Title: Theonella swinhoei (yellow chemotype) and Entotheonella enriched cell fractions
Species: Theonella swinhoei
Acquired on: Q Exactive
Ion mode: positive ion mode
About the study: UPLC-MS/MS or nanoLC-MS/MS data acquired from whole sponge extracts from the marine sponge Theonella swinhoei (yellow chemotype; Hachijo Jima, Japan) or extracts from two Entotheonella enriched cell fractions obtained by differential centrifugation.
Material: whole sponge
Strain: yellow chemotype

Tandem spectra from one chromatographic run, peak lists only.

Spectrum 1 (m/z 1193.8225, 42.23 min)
#MZ  Abund (%)
149.0234  58
150.0267  18
151.0283  5
167.0339  6
171.0052  10
189.0158  12
301.1407  47
302.1440  7
357.2082  2
413.2659  100
414.2691  25

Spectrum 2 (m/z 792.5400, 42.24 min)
#MZ  Abund (%)
149.0233  100
150.0266  9
167.0338  7
263.0573  4
291.0887  3
319.0110  8
326.9798  3
339.1972  17
340.2003  5
342.9895  4
344.9899  8
357.2081  57
358.2112  14
375.2187  18
376.2212  4
457.1158  3
505.2245  17
506.2278  5

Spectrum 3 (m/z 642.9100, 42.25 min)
#MZ  Abund (%)
149.0235  14
165.9712  16
193.9661  80
211.9765  100
212.9809  12
226.0083  10
242.0024  23
244.0183  10
255.9627  12
262.1004  12
269.9968  20
285.9923  19
288.0081  14
288.0802  19
306.0902  25
323.0929  28
324.1008  32
338.1324  23

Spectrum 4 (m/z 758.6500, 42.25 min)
#MZ  Abund (%)
157.1224  27
167.0337  24
175.1329  56
184.0735  23
227.2002  37
240.0803  21
241.1798  43
259.1902  41
299.0612  27
308.1418  51
310.1588  62
311.1658  23
329.1768  100
341.3046  38
347.1868  42
357.2081  57
562.3092  36
563.3128  19

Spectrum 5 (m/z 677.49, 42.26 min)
#MZ  Abund (%)
149.0233  100
150.0267  19
151.0284  2
157.1223  10
167.0340  10
175.1329  26
176.1365  3
227.0132  2
227.2008  5
233.1742  9
235.9771  4
238.9631  3
284.2934  3
288.2894  9
348.1027  2
504.2694  3
520.3010  9
521.3052  3

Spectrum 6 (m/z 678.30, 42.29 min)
#MZ  Abund (%)
147.0652  7
149.0233  89
150.0267  15
157.1223  11
167.0338  9
171.1379  24
175.1329  27
199.1692  85
227.2004  100
233.1748  11
235.9770  6
238.9638  3
255.2316  37
288.2896  9
348.1018  3
504.2694  3
520.3010  10
521.3052  4

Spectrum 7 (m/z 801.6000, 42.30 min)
#MZ  Abund (%)
167.0339  60
168.0372  15
169.0391  2
171.0052  3
189.0158  3
301.1409  28
335.1163  2
353.1249  7
357.2080  8
413.2660  100

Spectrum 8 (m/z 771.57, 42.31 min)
#MZ  Abund (%)
171.0052  3
171.1380  6
175.1331  4
189.0160  4
255.2318  7
256.2351  4
301.1408  27
302.1441  5
357.2090  3
413.2661  100
414.2692  28
415.2732  3

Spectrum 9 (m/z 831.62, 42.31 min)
#MZ  Abund (%)
233.1744  68
239.9699  18
242.0027  22
266.9584  100
277.1623  40
285.9910  22
295.1723  77
306.0909  24
323.0929  20
324.1014  33
357.2077  20
379.0836  75
407.3317  62
408.3341  19
413.2658  48
441.2958  46
491.2083  66
492.2105  20

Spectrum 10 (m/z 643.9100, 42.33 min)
#MZ  Abund (%)
149.0233  15
165.9713  20
193.9660  85
211.9766  100
212.9800  13
226.0078  15
242.0022  27
255.9621  12
262.1010  12
269.9967  26
278.0958  11
285.9913  19
288.0080  13
288.0799  22
306.0905  27
323.0936  29
324.1007  34
338.1321  20

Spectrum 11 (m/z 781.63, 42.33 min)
#MZ  Abund (%)
167.0338  11
281.1712  4
301.1405  10
357.2079  3
393.2969  100
413.2655  43

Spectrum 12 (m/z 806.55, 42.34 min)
#MZ  Abund (%)
171.0049  6
189.0157  9
301.1407  41
302.1441  19
306.1018  8
316.0135  13
323.9821  6
324.1110  5
341.9928  20
350.0914  8
368.1019  4
413.2660  100
414.2692  96
415.2722  21
436.1089  5
446.2214  4
454.1167  5
678.3597  5

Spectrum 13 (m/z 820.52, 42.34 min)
#MZ  Abund (%)
175.1329  97
193.9662  47
211.9765  54
229.0091  30
233.1747  45
242.0022  29
306.0905  28
319.0108  37
323.0939  36
324.1007  33
344.9905  31
357.2084  44
429.2609  100
430.2633  28
493.2731  30
621.4212  24
737.5025  29
795.5438  23

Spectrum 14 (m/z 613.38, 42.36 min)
#MZ  Abund (%)
105.0339  100
149.0233  43
193.9772  22
263.0575  21
306.1024  33
307.0998  27
316.0137  33
317.0112  23
319.0112  36
323.9831  16
324.1131  20
324.9801  19
326.9794  17
334.0233  16
341.9928  61
342.9908  39
344.9898  31
350.0915  24

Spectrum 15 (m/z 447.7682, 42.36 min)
#MZ  Abund (%)
71.0863  100
72.0898  6
73.0475  15
91.0580  12
105.0339  18
149.0234  59
165.9711  7
167.0553  10
193.9659  29
207.0653  18
211.9763  49
242.0028  10
244.0188  6
269.9972  7
323.0932  7
359.0294  8
417.1557  9
418.1587  6

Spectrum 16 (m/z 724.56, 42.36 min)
#MZ  Abund (%)
157.1225  2
167.0338  3
171.1379  14
175.1330  4
199.1692  88
200.1726  12
227.2004  100
228.2038  16
233.1746  2
255.2316  17
256.2347  3
413.2663  4

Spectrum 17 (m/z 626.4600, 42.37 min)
#MZ  Abund (%)
149.0233  100
150.0266  8
157.1224  11
167.0338  7
175.1329  24
193.9653  11
211.9763  22
227.2004  76
233.1743  7
242.0024  7
249.9561  42
250.9579  7
252.8725  6
285.0089  6
299.0617  4
324.0997  4
355.0688  6
383.8853  8

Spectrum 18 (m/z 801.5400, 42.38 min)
#MZ  Abund (%)
167.0339  60
168.0378  11
171.0052  4
189.0160  4
301.1411  26
335.1153  5
353.1255  9
357.2087  5
413.2658  100

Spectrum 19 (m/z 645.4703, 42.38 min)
#MZ  Abund (%)
149.0233  36
165.9712  15
175.1330  20
193.9660  55
194.9692  11
211.9766  100
212.9798  19
226.0079  11
242.0021  22
244.0184  10
269.9962  15
285.9912  14
288.0805  17
306.0901  23
307.0955  11
323.0934  22
324.1002  26
338.1316  10

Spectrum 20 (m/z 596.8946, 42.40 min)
#MZ  Abund (%)
105.0339  8
149.0233  100
150.0267  9
167.0340  6
181.0342  3
187.0239  4
311.0397  5
329.0504  10
337.1497  3
339.1969  11
340.2011  4
355.0301  4
357.2082  49
358.2110  13
375.2192  16
376.2217  3
441.1758  7
505.2240  5

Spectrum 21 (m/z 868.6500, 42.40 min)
#MZ  Abund (%)
149.0233  85
150.0269  3
157.1224  6
167.0339  12
175.1329  12
193.9660  6
199.1693  10
211.9766  15
227.2005  100
228.2039  17
233.1748  4
255.2316  11
255.9326  4
273.9432  4
285.9489  4
303.9595  5
411.3622  5
412.3650  5

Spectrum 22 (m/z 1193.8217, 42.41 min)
#MZ  Abund (%)
149.0234  67
150.0267  20
151.0284  5
167.0338  7
168.0375  2
171.0052  10
189.0159  14
301.1408  46
302.1440  7
357.2078  2
413.2659  100
414.2693  25

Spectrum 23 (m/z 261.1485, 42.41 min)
#MZ  Abund (%)
57.0708  16
71.0863  15
101.0602  3
111.0443  3
121.0287  5
149.0234  100
150.0267  9

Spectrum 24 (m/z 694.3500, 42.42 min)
#MZ  Abund (%)
149.0233  80
175.1328  23
227.2003  29
236.8775  17
252.8721  22
254.8884  21
256.9452  20
310.8928  17
328.9034  39
337.0020  18
354.8807  19
355.8902  32
356.8981  44
372.8934  100
373.8975  20
382.8778  62
383.8849  68
502.8992  23

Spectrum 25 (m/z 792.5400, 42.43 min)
#MZ  Abund (%)
149.0233  100
150.0267  9
167.0338  6
263.0576  4
317.0110  3
319.0107  7
326.9800  3
339.1971  18
340.2005  5
342.9893  4
344.9896  6
357.2083  64
358.2112  14
375.2189  19
376.2233  4
457.1152  4
505.2242  16
506.2272  5

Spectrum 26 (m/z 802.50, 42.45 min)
#MZ  Abund (%)
167.0339  14
168.0371  4
171.0053  3
189.0159  7
301.1405  28
302.1436  4
353.1278  4
357.2090  5
413.2658  100
414.2692  26

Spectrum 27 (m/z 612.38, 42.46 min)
#MZ  Abund (%)
149.0233  57
238.9636  27
263.0574  24
289.0887  31
306.1024  35
307.0992  63
316.0138  42
317.0105  58
319.0109  48
323.9825  24
324.1123  21
324.9788  46
341.9929  73
342.9900  100
344.9897  40
350.0912  26
351.0896  41
437.1046  45

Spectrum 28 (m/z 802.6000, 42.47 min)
#MZ  Abund (%)
167.0338  15
168.0368  6
171.0050  4
189.0159  6
301.1406  29
302.1443  4
335.1149  3
353.1263  5
357.2079  4
413.2657  100
414.2686  22

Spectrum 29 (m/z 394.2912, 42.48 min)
#MZ  Abund (%)
57.0707  11
58.0741  2
71.0863  13
72.0896  4
149.0234  100
150.0267  48
151.0283  6

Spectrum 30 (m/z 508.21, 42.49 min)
#MZ  Abund (%)
116.1437  100
117.1472  9
118.0612  2
149.0234  9
181.9664  3
211.9776  2
221.9608  25
222.9637  3
239.9713  16
240.9735  2
266.9578  4
